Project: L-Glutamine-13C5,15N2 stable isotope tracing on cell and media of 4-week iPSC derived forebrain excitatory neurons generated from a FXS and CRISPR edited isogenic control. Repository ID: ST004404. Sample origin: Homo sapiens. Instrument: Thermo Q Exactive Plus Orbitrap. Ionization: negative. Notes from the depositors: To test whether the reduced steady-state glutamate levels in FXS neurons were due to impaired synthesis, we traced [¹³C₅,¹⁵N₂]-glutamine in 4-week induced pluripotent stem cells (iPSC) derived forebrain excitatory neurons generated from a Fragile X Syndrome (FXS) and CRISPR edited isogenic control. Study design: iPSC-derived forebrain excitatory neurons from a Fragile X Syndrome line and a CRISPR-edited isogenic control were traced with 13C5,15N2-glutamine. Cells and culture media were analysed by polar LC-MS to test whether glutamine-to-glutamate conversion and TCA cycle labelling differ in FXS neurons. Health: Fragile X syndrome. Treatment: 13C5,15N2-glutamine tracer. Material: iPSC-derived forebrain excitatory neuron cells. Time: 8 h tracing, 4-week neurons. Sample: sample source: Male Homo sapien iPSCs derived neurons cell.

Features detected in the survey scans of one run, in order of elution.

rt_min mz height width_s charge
4.37 576.188 3.5e5 17 1
4.39 88.039 3.6e5 32 -
4.39 322.077 3.2e5 20 -
4.39 553.173 2.1e5 13 1
4.39 281.099 2.1e5 23 -
4.39 218.563 1.2e5 25 -
4.39 103.998 9.6e4 97 -
4.39 630.243 6.0e4 17 -
4.40 400.055 1.4e5 21 1
4.40 318.029 5.6e4 14 -
4.42 438.134 4.9e5 23 1
4.42 360.157 1.3e5 26 1
4.42 321.081 8.5e4 16 -
4.42 567.218 5.9e4 14 1
4.44 601.165 3.0e5 20 1
4.44 146.081 2.3e5 22 -
4.45 240.085 1.4e5 23 -
4.45 445.200 9.8e4 13 1
4.45 553.222 7.9e4 17 1
4.45 623.147 6.2e4 23 -
4.45 675.239 5.7e4 16 -
4.47 136.050 1.8e5 9 -
4.47 288.109 1.7e5 16 1
4.47 243.081 1.4e5 19 -
4.47 181.017 1.1e5 13 -
4.47 218.114 9.0e4 9 -
4.47 545.236 7.6e4 16 -
4.47 244.100 5.9e4 14 -
4.47 94.003 5.8e4 10 -
4.49 162.019 1.1e5 14 -
4.49 571.217 9.2e4 18 -
4.49 206.082 8.1e4 33 -
4.49 248.093 6.9e4 15 -
4.49 578.200 6.9e4 19 1
4.51 82.953 4.9e5 13 -
4.51 278.104 1.0e5 20 -
4.51 655.220 7.5e4 18 -
4.52 435.064 1.0e5 12 -
4.52 653.257 9.3e4 14 1
4.52 334.111 6.1e4 15 -
4.54 570.214 2.8e5 19 -
4.54 84.950 1.9e5 12 -
4.54 258.075 1.7e5 26 -
4.54 661.244 1.3e5 14 1
4.54 266.104 1.0e5 17 1
4.54 93.000 6.1e4 23 -
4.54 302.065 5.8e4 8 -
4.54 410.087 5.5e4 9 -
4.54 421.192 1.3e5 18 -
4.56 351.102 4.0e5 23 -
4.56 508.076 6.7e4 19 1
4.59 137.071 1.9e5 27 -
4.59 144.102 1.4e5 19 -
4.59 170.081 6.1e4 148 -
4.61 91.029 4.9e5 30 -
4.61 156.066 7.2e4 62 -
4.64 373.084 2.5e5 19 1
4.66 190.036 4.9e5 22 -
4.66 542.147 2.7e5 17 1
4.66 486.172 1.5e5 23 -
4.66 307.127 7.7e4 22 -
4.66 181.025 5.7e4 9 -
4.68 117.033 2.5e5 27 -
4.68 136.050 1.9e5 6 -
4.68 705.213 1.2e5 17 -
4.69 235.072 2.4e5 20 -
4.69 525.068 9.8e4 14 1
4.69 343.073 7.5e4 15 1
4.69 627.259 5.9e4 11 1
4.69 307.089 5.8e4 22 -
4.71 207.080 1.5e5 10 -
4.71 174.055 1.0e5 16 -
4.71 218.046 7.2e4 9 -
4.71 208.061 6.5e4 9 -
4.71 451.028 5.5e4 17 -
4.71 224.090 1.2e5 10 -
4.71 619.273 6.2e4 10 1
4.73 180.066 2.5e5 11 -
4.73 164.063 1.1e5 9 -
4.73 140.071 9.5e4 54 -
4.73 190.050 8.6e4 13 -
4.73 474.092 7.7e4 7 -
4.73 414.098 7.7e4 6 -
4.73 352.106 7.7e4 22 -
4.73 338.037 5.6e4 5 -
4.73 281.027 1.2e5 14 -
4.75 113.023 4.0e5 56 -
4.75 515.107 9.5e4 7 -
4.75 233.093 9.0e4 23 -
4.75 236.056 7.8e4 11 -
4.75 300.127 6.8e4 10 -
4.75 282.135 6.1e4 14 -
4.76 585.288 1.7e5 10 1
4.78 655.178 3.3e5 11 -
4.78 355.136 2.8e5 7 1
4.78 170.996 2.2e5 122 -
4.78 643.176 1.6e5 10 1
4.78 396.114 6.7e4 7 -
4.78 542.203 2.6e5 10 1
4.78 547.157 1.4e5 10 1
